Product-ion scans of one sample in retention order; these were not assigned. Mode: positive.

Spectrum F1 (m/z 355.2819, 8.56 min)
<pre>
- 355.2828|1000
- 353.3291|89
- 335.3028|80
- 335.2001|74
- 353.2556|71
- 338.3470|66
- 163.0692|63
- 309.3133|42
- 352.2779|32
</pre>

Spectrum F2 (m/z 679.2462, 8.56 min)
<pre>
- 365.1394|1000
- 677.4535|931
- 337.0977|575
- 677.3867|424
- 366.1446|347
- 338.1075|148
- 227.1221|116
- 227.0986|111
- 505.3511|107
- 338.0715|102
- 139.0782|88
- 677.3060|87
- 173.1170|85
- 421.1987|85
- 239.1372|81
- 367.1197|81
- 243.0689|80
- 420.2399|79
- 439.3730|75
- 635.4666|75
- 422.2693|72
- 385.2354|71
- 677.2284|71
- 165.1225|68
- 425.2400|68
- 365.0508|67
- 177.1628|65
- 243.1104|63
</pre>

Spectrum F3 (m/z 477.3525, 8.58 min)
<pre>
- 477.3513|1000
- 232.1540|231
- 361.2862|192
- 145.1026|164
- 175.0124|148
- 319.3126|136
- 175.1130|134
- 264.2576|134
- 353.3016|134
- 456.3453|134
- 239.1142|131
- 459.3801|131
- 474.4129|125
- 307.2574|114
- 475.3118|109
- 246.1459|106
- 475.3985|106
- 352.3629|95
- 457.3647|95
- 474.7118|92
- 389.3143|86
- 475.2063|84
- 458.3764|72
</pre>

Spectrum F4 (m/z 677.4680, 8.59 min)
<pre>
- 365.1354|1000
- 677.4704|492
- 337.1067|442
- 366.1540|162
- 338.1025|129
- 366.1292|93
- 227.1355|91
- 675.2770|89
- 399.2554|87
- 167.0985|86
- 365.0629|82
- 674.4922|80
- 675.4567|79
- 661.5020|73
- 437.3409|72
- 199.0867|65
- 233.0114|65
- 675.4099|65
- 390.2572|64
- 636.6874|64
- 261.1191|57
- 148.0894|56
- 531.3746|56
- 505.3542|53
- 374.1694|52
- 217.1576|51
- 355.2795|51
- 375.2245|51
</pre>

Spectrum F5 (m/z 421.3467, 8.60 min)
<pre>
- 421.3408|1000
- 180.9909|268
- 217.1550|236
- 217.1701|180
- 231.1742|180
- 403.3254|156
- 207.1840|151
- 311.1065|151
- 319.2534|151
- 205.1835|139
- 95.0823|134
- 252.1974|131
- 385.3638|129
- 179.1339|122
- 227.1808|119
- 377.3057|119
- 177.1056|117
- 239.1495|107
- 203.1450|105
- 243.1584|105
- 419.2740|102
- 162.9771|92
- 353.2478|92
- 333.2613|90
- 303.1550|88
- 175.1496|80
- 244.1491|78
- 382.3860|78
</pre>

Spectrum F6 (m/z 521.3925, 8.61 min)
<pre>
- 519.4089|1000
- 95.0484|202
- 240.1617|188
- 222.1537|174
- 503.4473|169
- 417.3325|153
- 390.1886|144
- 433.3315|144
- 487.4211|139
- 125.1284|132
- 337.0785|130
- 292.0816|128
- 388.1104|121
- 263.2016|116
- 305.2199|114
- 321.1894|111
- 171.1169|109
- 164.0999|107
- 318.9097|107
- 250.1949|100
- 191.0741|91
- 505.3969|91
- 453.2390|88
- 481.3400|86
- 500.4058|84
- 506.3517|81
- 321.2403|79
- 457.1987|77
</pre>

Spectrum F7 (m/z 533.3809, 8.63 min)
<pre>
- 533.3855|1000
- 531.3932|855
- 531.4318|270
- 217.1183|265
- 385.3669|238
- 443.3399|179
- 275.1461|174
- 249.1465|160
- 439.9962|147
- 199.1687|142
- 278.1872|135
- 121.1029|133
- 251.1100|125
- 531.3080|125
- 251.1537|120
- 224.0824|118
- 365.2971|118
- 453.2383|118
- 377.2608|113
- 403.2574|111
- 473.3188|111
- 97.0884|106
- 386.3132|106
- 495.3430|103
- 515.3900|98
- 169.0882|93
- 225.1669|86
- 335.3028|81
</pre>

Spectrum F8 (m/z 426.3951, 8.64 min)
<pre>
- 426.4005|1000
- 411.3602|603
- 184.1365|414
- 95.0883|378
- 383.3235|359
- 177.1593|303
- 271.2343|276
- 159.1214|265
- 424.3340|249
- 231.2156|238
- 380.3224|235
- 424.3678|232
- 175.1120|227
- 257.1885|208
- 121.1015|203
- 328.2453|187
- 170.1082|181
- 203.1757|178
- 125.0606|173
- 205.1626|173
- 325.2600|173
- 140.1213|168
- 109.1095|159
- 95.0609|154
- 97.0970|154
- 245.2184|154
- 247.2309|154
- 271.1691|154
</pre>

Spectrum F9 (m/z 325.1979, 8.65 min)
<pre>
- 325.1985|1000
- 121.0964|135
- 125.1000|121
- 308.2687|103
- 173.0817|91
- 289.3089|91
- 307.1937|77
- 205.0714|71
- 303.2886|71
- 323.2024|67
</pre>

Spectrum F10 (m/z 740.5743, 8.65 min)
<pre>
- 240.1911|1000
- 740.5776|818
- 737.5582|299
- 241.2026|208
- 240.1584|198
- 484.3218|194
- 552.4703|191
- 263.2435|145
- 241.1432|140
- 484.3698|140
- 560.5320|133
- 738.5353|124
- 737.5013|116
- 485.2456|112
- 258.2182|106
- 737.6141|105
- 738.4697|104
- 170.1230|99
- 485.2885|97
- 313.2611|96
- 167.0628|95
- 173.0743|92
- 250.2505|88
- 294.9989|88
- 570.4755|88
- 706.9990|88
- 503.3832|87
- 738.5728|87
</pre>

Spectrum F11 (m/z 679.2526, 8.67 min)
<pre>
- 365.1317|1000
- 337.1039|915
- 677.4430|216
- 677.4646|213
- 366.1463|196
- 337.0559|120
- 676.4635|97
- 257.1374|79
- 214.1144|74
- 337.0042|74
- 339.1143|73
- 365.0848|72
- 279.2102|69
- 208.1494|68
- 244.0977|63
- 250.9977|63
- 262.1489|63
- 261.0815|61
- 676.5465|57
- 195.0795|56
- 198.1074|56
- 233.0515|56
- 324.1625|56
- 677.5420|55
- 303.2161|53
- 313.1777|53
- 490.3438|53
- 506.3018|53
</pre>

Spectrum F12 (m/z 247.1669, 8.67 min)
<pre>
- 124.0893|1000
- 124.0694|136
- 124.0439|126
</pre>

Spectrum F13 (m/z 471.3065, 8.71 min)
<pre>
- 471.3132|1000
- 469.3727|650
- 469.3417|449
- 338.3591|285
- 216.0881|270
- 215.1010|243
- 453.4695|224
- 337.3384|209
- 109.0657|198
- 323.2590|194
- 140.1529|190
- 163.0798|186
- 189.1651|186
- 191.1385|186
- 263.2532|186
- 451.4075|186
- 169.1966|175
- 337.0919|171
- 435.4352|163
- 162.1139|160
- 316.1374|152
- 345.2845|152
- 256.1206|144
- 468.3658|144
- 395.3235|133
- 217.1974|129
- 428.3484|103
- 452.4397|103
</pre>

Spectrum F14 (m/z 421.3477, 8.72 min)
<pre>
- 217.1460|1000
- 86.1047|562
- 180.9944|562
- 159.1140|521
- 137.1206|504
- 217.1731|479
- 367.1707|471
- 149.0291|463
- 256.1526|463
- 294.1606|454
- 159.0914|446
- 127.1510|438
- 171.1054|430
- 237.0708|430
- 405.3868|413
- 231.1739|397
- 257.1914|397
- 268.2322|380
- 361.3161|372
- 419.3474|372
- 157.0931|364
- 419.3225|355
- 85.0971|347
- 311.1076|347
- 139.1112|339
- 404.3315|339
- 271.2527|322
- 419.4492|322
</pre>

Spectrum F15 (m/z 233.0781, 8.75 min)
<pre>
- 233.0785|1000
- 95.0848|135
- 221.8920|135
- 164.0931|66
</pre>

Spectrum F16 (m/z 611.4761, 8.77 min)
<pre>
- 423.3609|1000
- 609.4838|292
- 424.3578|260
- 424.3791|253
- 423.3079|243
- 188.1290|112
- 267.1511|104
- 561.5114|104
- 608.4772|99
- 322.2671|89
- 175.1503|85
- 281.2521|85
- 609.2624|78
- 609.3517|76
- 229.1680|74
- 301.1519|74
- 425.3781|73
- 240.2023|70
- 493.3374|69
- 593.4940|69
- 265.1443|67
- 433.2361|67
- 284.1854|66
- 97.0267|64
- 219.1773|62
- 476.3065|62
- 215.1054|61
- 198.1468|60
</pre>

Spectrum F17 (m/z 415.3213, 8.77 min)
<pre>
- 415.3239|1000
- 413.3772|339
- 159.1006|284
- 360.1694|277
- 119.0523|267
- 155.0740|247
- 136.1231|233
- 104.0073|223
- 367.2589|202
- 395.3186|182
- 159.1358|175
- 170.1077|168
- 163.0744|161
- 191.1843|158
- 395.4018|158
- 395.3511|154
- 413.2354|154
- 413.3252|151
- 396.3106|144
- 179.1777|140
- 413.3455|137
- 159.1195|130
- 241.2245|116
- 410.8894|113
- 92.0573|89
- 405.8734|79
- 87.8635|68
- 413.2668|58
</pre>

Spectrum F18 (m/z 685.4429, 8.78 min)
<pre>
- 685.4390|1000
- 683.5134|142
- 175.1324|130
- 99.0824|86
- 233.1008|86
- 683.4786|85
- 117.0799|82
- 411.3222|76
- 233.0810|68
- 135.0928|65
- 207.2085|65
- 550.4738|62
- 291.2096|54
- 166.1300|51
- 311.2635|51
- 424.3859|51
- 245.1908|50
- 115.0775|49
- 195.0911|49
- 609.3406|48
- 267.1519|45
- 116.0803|44
- 237.0640|44
- 227.0809|44
- 246.0126|44
- 296.2323|44
- 307.1809|44
- 326.1943|44
</pre>

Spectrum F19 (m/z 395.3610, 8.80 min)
<pre>
- 95.0891|1000
- 127.0353|893
- 145.0913|893
- 211.1341|834
- 298.3125|822
- 375.3608|809
- 393.2212|809
- 291.1274|750
- 393.3332|750
- 111.0835|703
- 145.1063|703
- 151.0692|703
- 275.2710|703
- 111.1211|679
- 252.1689|679
- 191.1686|667
- 338.7948|667
- 137.1309|655
- 336.3209|655
- 163.1215|643
- 203.1592|643
- 150.0656|595
- 268.1911|595
- 110.0741|584
- 157.1179|584
- 133.1060|572
- 321.3181|572
- 139.1140|560
</pre>

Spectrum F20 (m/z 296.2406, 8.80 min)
<pre>
- 183.1146|1000
- 280.2371|542
- 279.2287|518
- 167.0924|506
- 201.1185|434
- 237.1440|422
- 273.9911|241
</pre>

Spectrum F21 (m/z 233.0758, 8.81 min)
<pre>
- 233.0722|1000
- 216.0609|87
- 207.1185|42
</pre>

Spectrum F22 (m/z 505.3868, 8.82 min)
<pre>
- 271.1082|1000
- 279.2229|925
- 502.4115|888
- 503.3599|825
- 242.2475|800
- 167.1090|687
- 114.1318|663
- 203.1436|588
- 177.1493|575
- 417.3190|538
- 502.3766|463
- 485.2227|450
- 466.3786|413
- 490.4226|400
- 317.1265|375
- 445.2170|375
- 412.1873|250
- 224.9655|163
</pre>

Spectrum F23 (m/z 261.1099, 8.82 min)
<pre>
- 261.1107|1000
- 220.1256|79
</pre>

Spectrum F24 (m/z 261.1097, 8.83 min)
<pre>
- 261.1082|1000
- 259.1708|38
- 220.1396|33
- 125.0812|12
- 221.9062|10
</pre>

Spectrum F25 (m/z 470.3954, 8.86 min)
<pre>
- 429.3668|1000
- 430.3684|538
- 412.3723|210
- 468.4124|199
- 258.1845|186
- 448.3728|181
- 326.1751|177
- 447.3860|173
- 95.0868|170
- 258.2361|166
- 215.1374|164
- 200.1260|159
- 271.1922|157
- 185.1321|150
- 430.2987|146
- 281.2201|144
- 151.1175|142
- 203.1690|137
- 205.1945|133
- 429.2965|133
- 258.2094|130
- 235.1829|124
- 276.2363|124
- 340.2560|124
- 411.2468|124
- 119.0854|122
- 163.1140|119
- 309.2927|119
</pre>

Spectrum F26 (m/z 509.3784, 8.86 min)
<pre>
- 509.3792|1000
- 507.3887|244
- 490.4485|115
- 193.1210|111
- 255.1762|105
- 141.0456|96
- 267.1596|96
- 257.0994|86
- 293.1944|86
- 463.0518|83
- 281.2283|80
- 180.0979|70
- 227.1220|70
- 342.2505|67
- 385.2760|66
- 475.3394|60
- 129.0915|58
- 182.1036|57
- 336.3466|57
- 467.1828|57
- 492.3570|57
- 506.3607|55
- 506.4069|55
- 226.0711|54
- 377.4431|54
- 507.4380|54
- 147.0728|53
- 268.2519|53
</pre>

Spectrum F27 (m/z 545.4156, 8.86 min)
<pre>
- 261.1446|1000
- 261.1204|206
- 337.0914|141
- 183.1407|102
- 503.2591|99
- 467.4052|94
- 262.1534|92
- 231.1618|91
- 389.2999|89
- 160.1071|85
- 109.0982|80
- 117.0867|80
- 159.1049|80
- 385.3557|80
- 371.2490|79
- 255.1969|77
- 262.1189|74
- 199.1498|73
- 405.1740|73
- 147.1054|68
- 508.4327|68
- 367.3319|62
- 543.0594|59
- 386.3273|58
- 345.2660|53
- 215.1464|50
- 390.3167|50
- 427.3012|48
</pre>

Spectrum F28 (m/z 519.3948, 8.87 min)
<pre>
- 235.1307|1000
- 517.3796|653
- 517.3401|460
- 233.1179|415
- 234.1121|344
- 236.1167|193
- 388.1573|162
- 327.2252|151
- 319.2190|145
- 503.4071|145
- 95.0870|136
- 403.2842|134
- 517.2866|134
- 223.2087|119
- 489.5181|119
- 174.0896|114
- 233.0657|108
- 495.2220|105
- 504.4900|105
- 459.3807|102
- 501.3803|102
- 473.4040|99
- 463.4336|91
- 155.0966|80
- 326.1932|80
- 189.1158|74
- 477.3285|74
- 516.4849|74
</pre>

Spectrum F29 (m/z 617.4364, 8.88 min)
<pre>
- 617.4406|1000
- 615.4222|131
- 333.1609|66
- 195.0739|51
- 443.2938|46
- 307.1523|44
- 310.2345|43
- 303.1737|42
- 334.1555|42
- 173.0940|40
- 331.1479|39
- 337.2069|39
- 359.1768|39
- 335.1570|38
- 180.1083|37
- 207.0957|37
- 109.0979|36
- 277.0944|36
- 233.1228|35
- 421.3439|34
- 536.5952|34
- 225.1969|34
- 385.2841|34
- 229.9285|32
- 247.9255|32
- 615.3252|32
- 181.1523|31
- 449.3610|31
</pre>

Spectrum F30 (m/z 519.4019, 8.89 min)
<pre>
- 519.3988|1000
- 235.1308|802
- 517.3835|379
- 225.1156|357
- 216.1848|184
- 233.1190|174
- 517.3236|172
- 233.0620|157
- 251.2409|150
- 375.2601|150
- 211.1417|145
- 418.9823|145
- 137.0960|135
- 185.1307|135
- 96.0846|133
- 428.3471|133
- 236.1422|128
- 235.0966|126
- 337.0951|121
- 500.4226|121
- 190.8887|116
- 262.1353|116
- 365.1512|116
- 503.3863|116
- 236.0882|111
- 349.1737|104
- 516.4847|104
- 483.4755|94
</pre>

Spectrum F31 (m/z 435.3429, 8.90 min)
<pre>
- 435.3438|1000
- 375.3516|53
- 95.0533|50
- 202.1333|50
- 307.2369|50
- 308.0729|49
- 159.1211|47
- 103.0727|46
- 365.1111|45
- 432.3285|43
- 433.3642|40
- 359.1364|36
- 170.0427|36
- 162.1092|33
- 279.1263|32
- 293.1225|30
- 433.3385|30
- 240.1452|28
- 149.0307|27
- 376.3321|22
- 198.1196|21
- 433.2819|20
- 415.2737|18
- 375.3214|9
</pre>

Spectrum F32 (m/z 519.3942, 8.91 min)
<pre>
- 235.1297|1000
- 517.3809|598
- 236.1196|326
- 190.0927|238
- 516.3685|232
- 478.5093|205
- 288.2494|197
- 185.1620|188
- 183.1372|176
- 233.1063|176
- 208.1684|158
- 516.4336|141
- 499.3885|135
- 264.1729|126
- 235.0558|114
- 151.1092|108
- 235.0814|106
- 466.3728|106
- 517.3112|106
- 338.0652|103
- 405.3745|103
- 143.1019|94
- 445.3772|94
- 255.2250|79
- 237.1537|73
- 517.7924|70
- 235.9310|59
- 419.4114|56
</pre>

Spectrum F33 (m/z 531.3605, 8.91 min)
<pre>
- 531.3672|1000
- 298.2587|128
- 189.1552|117
- 272.1523|105
- 191.0695|100
- 529.4454|91
- 185.1561|79
- 278.1668|79
- 529.3954|77
- 529.3735|72
- 447.3268|70
- 179.0711|66
- 289.2166|66
- 497.3968|66
- 247.1318|63
- 487.3407|61
- 390.3255|59
- 415.3439|58
- 385.3439|54
- 195.1093|51
- 376.2864|42
- 494.0294|37
- 489.4301|35
- 263.1263|21
- 376.3498|21
- 260.1269|19
- 275.1862|19
</pre>

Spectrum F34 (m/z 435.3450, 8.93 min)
<pre>
- 435.3458|1000
- 149.0235|177
- 433.2051|145
- 263.1239|133
- 376.3241|129
- 209.1521|121
- 203.1758|89
- 433.3468|89
- 377.3521|87
- 295.2209|83
- 135.0554|66
- 216.1164|64
- 428.9241|62
- 366.1188|58
- 215.0036|56
- 120.0471|34
- 418.3989|32
</pre>

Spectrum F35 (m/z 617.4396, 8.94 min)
<pre>
- 617.4413|1000
- 615.4202|519
- 615.4872|226
- 335.1784|180
- 333.1690|160
- 331.1481|131
- 198.1475|124
- 614.4966|120
- 222.1915|101
- 161.0983|95
- 299.2283|95
- 337.2050|95
- 276.1492|92
- 305.1415|90
- 301.1783|88
- 185.1196|84
- 556.4715|81
- 415.3511|79
- 185.0833|74
- 333.2148|74
- 233.0727|72
- 598.5108|72
- 351.1816|70
- 189.0827|68
- 411.3532|68
- 361.2356|65
- 569.4852|65
- 352.3199|63
</pre>

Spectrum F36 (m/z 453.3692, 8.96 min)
<pre>
- 198.1473|1000
- 243.2098|854
- 203.1752|806
- 393.3476|751
- 170.1594|697
- 215.1737|642
- 201.1683|581
- 173.1333|570
- 241.1936|570
- 137.1362|539
- 82.9904|503
- 176.1369|497
- 189.1655|473
- 249.1450|473
- 123.1088|467
- 227.1746|467
- 255.0850|467
- 179.1790|448
- 451.3747|424
- 229.1744|400
- 209.1531|388
- 205.1884|370
- 303.2240|364
- 95.0525|351
- 95.0838|351
- 100.0455|351
- 256.2108|351
- 193.1723|345
</pre>

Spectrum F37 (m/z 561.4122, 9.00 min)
<pre>
- 561.4097|1000
- 559.3886|115
- 559.3602|73
- 275.1263|51
- 263.2523|41
- 267.1574|32
- 198.1574|31
- 123.0829|30
- 185.1557|29
- 246.1186|29
- 307.0104|29
- 543.4946|27
- 271.2448|27
- 89.0613|27
- 483.8273|27
- 559.4719|26
- 339.2974|25
- 300.2696|24
- 117.0775|24
- 193.1084|24
- 217.1879|24
- 306.2152|23
- 103.0819|23
- 191.1496|23
- 209.1528|23
- 97.0646|22
- 229.1630|22
- 447.4092|22
</pre>

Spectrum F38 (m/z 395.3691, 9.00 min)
<pre>
- 159.1161|1000
- 393.3306|892
- 147.1222|830
- 268.1953|830
- 393.3015|807
- 337.1122|768
- 354.3571|558
- 161.0915|520
- 334.2593|520
- 145.1098|489
- 173.1218|473
- 125.1105|465
- 110.0658|411
- 199.1370|403
- 367.2014|403
- 359.2433|395
- 393.2328|395
- 81.0667|380
- 254.1564|380
- 111.1180|372
- 239.1161|372
- 297.1567|372
- 256.2157|349
- 174.1382|341
- 378.2467|333
- 195.1312|326
- 268.1695|326
- 214.1530|318
</pre>

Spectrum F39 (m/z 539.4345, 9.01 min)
<pre>
- 521.4368|1000
- 125.0904|737
- 537.4252|716
- 99.0794|673
- 339.2317|663
- 207.1403|652
- 279.1198|652
- 279.1967|547
- 382.2567|547
- 357.2625|537
- 215.1467|526
- 123.0316|516
- 522.4210|516
- 391.3298|495
- 281.3013|484
- 443.3244|473
- 167.1323|463
- 537.5184|463
- 191.0999|442
- 409.0620|442
- 324.2472|432
- 157.0808|421
- 493.1001|421
- 521.3536|421
- 536.3626|421
- 246.0602|410
- 286.1851|410
- 385.3140|410
</pre>

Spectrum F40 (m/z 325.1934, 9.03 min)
<pre>
- 233.8902|1000
- 97.1045|779
- 269.0924|765
- 323.1549|750
- 267.1976|691
- 95.0924|603
- 307.2525|603
- 244.2064|559
- 285.2657|559
- 185.7842|412
</pre>

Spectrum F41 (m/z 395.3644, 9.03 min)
<pre>
- 301.2834|1000
- 139.1528|702
- 105.0710|649
- 187.1511|640
- 379.3889|623
- 186.0880|614
- 338.1099|605
- 93.0728|588
- 159.0988|509
- 199.1446|491
- 280.6889|482
- 85.1025|465
- 241.2010|447
- 283.1863|447
- 123.1156|439
- 175.1401|439
- 81.0670|430
- 277.2740|430
- 215.1665|421
- 221.2079|421
- 357.2048|421
- 380.4283|421
- 146.0988|403
- 337.0898|386
- 377.2273|386
- 133.1014|377
- 299.2728|359
- 201.1567|351
</pre>

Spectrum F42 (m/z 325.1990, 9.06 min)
<pre>
- 325.1971|1000
- 84.0266|154
- 262.1987|106
- 269.1383|94
- 257.2341|89
- 322.8107|81
- 323.1940|75
- 230.0842|71
- 265.1468|58
- 257.1125|39
</pre>

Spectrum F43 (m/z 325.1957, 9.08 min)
<pre>
- 288.2894|1000
- 171.1558|970
- 181.1226|851
- 323.1424|776
- 220.1827|716
- 289.1675|627
- 293.2138|612
- 323.1830|463
- 163.0558|433
- 283.0420|284
- 211.1320|224
</pre>

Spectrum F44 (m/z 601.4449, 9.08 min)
<pre>
- 317.1705|1000
- 601.4431|885
- 318.1742|200
- 365.1458|85
- 411.3646|70
- 261.1099|64
- 425.3674|58
- 599.4646|53
- 263.2386|47
- 424.3711|47
- 365.0980|47
- 411.3402|47
- 265.0973|46
- 599.4152|45
- 189.1051|44
- 229.1362|42
- 160.9953|40
- 366.1540|40
</pre>

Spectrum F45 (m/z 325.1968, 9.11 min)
<pre>
- 325.1985|1000
- 182.0495|165
- 278.1180|159
- 217.1682|153
- 256.2720|135
- 191.1409|126
- 228.8429|126
- 307.1864|117
- 308.1629|96
</pre>

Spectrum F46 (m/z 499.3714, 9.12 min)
<pre>
- 499.3753|1000
- 215.1002|174
- 237.1786|64
- 445.1586|58
- 187.1291|58
- 157.1019|52
- 243.1032|51
- 333.2093|51
- 232.1357|50
- 497.4089|50
- 111.0770|49
- 215.1670|48
- 255.2309|46
- 365.1480|45
- 211.1360|43
- 247.1647|43
- 211.0826|42
- 463.4839|41
- 195.1408|39
- 127.0595|38
- 423.3771|36
- 379.3711|35
- 307.2500|35
- 475.3801|35
- 497.3319|35
- 487.2180|32
- 257.1741|28
- 308.2666|28
</pre>

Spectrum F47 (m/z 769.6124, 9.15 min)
<pre>
- 769.6174|1000
- 767.6041|207
- 766.5695|54
- 425.3470|49
- 498.3607|45
- 86.0870|44
- 278.1562|43
- 267.1721|42
- 475.3053|42
- 411.3696|41
- 105.0610|40
- 487.3046|40
- 353.2512|38
- 173.0605|37
- 765.6123|36
- 257.1301|34
- 295.2236|33
- 423.3726|33
- 456.3074|33
- 486.2482|31
- 325.1875|31
- 373.1695|31
- 607.5348|30
- 513.3513|30
- 162.1328|28
- 225.1727|28
- 476.3537|28
- 323.1312|28
</pre>

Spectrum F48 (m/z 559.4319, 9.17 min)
<pre>
- 275.1622|1000
- 559.4275|747
- 227.1983|491
- 228.2095|264
- 276.1603|263
- 557.4253|199
- 261.1518|105
- 191.0689|97
- 276.1192|95
- 398.2281|87
- 131.0837|79
- 233.2189|79
- 338.1206|77
- 556.5563|69
- 177.0920|64
- 292.1655|64
- 543.3992|59
- 302.2857|57
- 317.1466|57
- 352.2616|56
- 255.2229|53
- 469.3946|52
- 229.2690|51
- 441.0747|49
- 555.5420|49
- 503.3193|47
- 259.1535|45
- 515.4446|45
</pre>

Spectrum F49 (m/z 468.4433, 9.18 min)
<pre>
- 198.1460|1000
- 468.4387|714
- 170.1519|374
- 199.1370|86
- 101.0609|68
- 171.1522|64
- 88.1129|55
- 95.0885|43
- 193.1656|42
</pre>

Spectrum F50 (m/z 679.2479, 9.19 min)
<pre>
- 365.1325|1000
- 337.1035|480
- 366.1355|184
- 338.1053|140
- 365.0366|68
- 167.1124|63
- 676.4846|57
- 267.1210|45
- 184.1000|44
- 367.1438|44
</pre>

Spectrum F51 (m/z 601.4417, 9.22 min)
<pre>
- 601.4400|1000
- 319.1866|890
- 317.1760|869
- 411.3553|520
- 365.1293|286
- 318.1793|253
- 320.1886|250
- 412.3594|225
- 599.4760|214
- 279.1939|168
- 181.1308|122
- 184.1313|112
- 208.1809|107
- 429.3256|105
- 247.2306|95
- 261.1134|90
- 514.4860|89
- 232.1160|87
- 274.1469|87
- 291.1595|84
- 413.3977|81
- 235.1531|79
- 598.4036|79
- 164.9882|77
- 279.1570|77
- 599.4394|77
- 318.1370|74
- 541.4357|74
</pre>

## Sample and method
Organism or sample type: Homo sapiens
Mass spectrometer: maXis
Sample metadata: method: reverse phase C18, positive ESI, maXis II; clinical group: deceased; treatment: decomposition of donor body outdoors; extract: 80% methanol; material: skin swab
Dataset: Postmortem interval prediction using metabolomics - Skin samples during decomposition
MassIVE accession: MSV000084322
